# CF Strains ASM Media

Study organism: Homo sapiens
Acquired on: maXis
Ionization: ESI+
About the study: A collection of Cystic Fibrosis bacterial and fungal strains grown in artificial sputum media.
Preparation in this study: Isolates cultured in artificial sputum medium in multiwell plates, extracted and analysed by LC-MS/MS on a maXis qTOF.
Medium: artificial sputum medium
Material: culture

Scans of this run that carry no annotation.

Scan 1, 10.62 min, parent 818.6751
87.041: 168 / 184.073: 1000 / 203.128: 159 / 215.149: 175 / 264.276: 234 / 265.266: 194 / 267.849: 206 / 617.619: 210 / 638.602: 327 / 816.036: 262

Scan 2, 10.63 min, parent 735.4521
133.084: 587 / 184.073: 1000 / 184.109: 445 / 205.133: 368 / 369.227: 361 / 373.210: 413 / 617.515: 548 / 681.413: 368 / 733.472: 426 / 735.458: 948

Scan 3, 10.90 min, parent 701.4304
111.120: 59 / 173.075: 61 / 184.072: 968 / 252.274: 114 / 261.165: 60 / 341.190: 67 / 502.498: 80 / 563.501: 290 / 698.457: 65 / 701.427: 1000

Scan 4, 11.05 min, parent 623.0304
287.940: 174 / 329.953: 191 / 340.354: 194 / 393.964: 268 / 455.984: 196 / 476.000: 268 / 477.981: 206 / 540.003: 575 / 558.018: 326 / 623.028: 1000

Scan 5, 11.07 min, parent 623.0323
292.920: 149 / 331.951: 233 / 393.971: 201 / 411.983: 159 / 455.981: 197 / 475.996: 280 / 540.004: 377 / 541.016: 149 / 558.023: 217 / 623.030: 1000

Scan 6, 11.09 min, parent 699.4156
82.064: 81 / 87.041: 117 / 160.108: 109 / 175.150: 80 / 184.073: 384 / 226.959: 85 / 258.150: 87 / 371.297: 91 / 429.295: 84 / 699.416: 1000

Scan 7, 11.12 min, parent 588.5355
121.067: 266 / 175.037: 266 / 180.887: 274 / 216.923: 232 / 232.987: 232 / 336.222: 245 / 452.114: 232 / 529.396: 245 / 585.031: 245 / 588.535: 1000

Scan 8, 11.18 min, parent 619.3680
264.263: 291 / 331.950: 297 / 475.992: 670 / 477.986: 429 / 478.978: 238 / 496.008: 347 / 540.005: 768 / 558.013: 306 / 617.560: 241 / 619.362: 1000

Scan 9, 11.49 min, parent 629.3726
158.968: 79 / 165.129: 100 / 178.900: 72 / 216.926: 88 / 271.721: 95 / 317.204: 117 / 404.057: 76 / 487.289: 81 / 496.253: 102 / 629.370: 1000

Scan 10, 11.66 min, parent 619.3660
83.074: 201 / 291.013: 201 / 331.950: 206 / 393.962: 373 / 395.960: 206 / 455.987: 193 / 540.004: 1000 / 558.021: 283 / 616.567: 188 / 619.367: 944

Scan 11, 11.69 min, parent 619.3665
80.951: 178 / 311.220: 124 / 351.952: 132 / 393.971: 195 / 455.983: 298 / 477.987: 239 / 540.006: 308 / 558.014: 168 / 617.447: 143 / 619.367: 1000

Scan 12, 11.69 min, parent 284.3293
146.058: 316 / 147.066: 331 / 174.053: 439 / 175.062: 814 / 186.054: 1000 / 187.067: 301 / 200.070: 494 / 202.088: 405 / 216.104: 275 / 258.229: 249
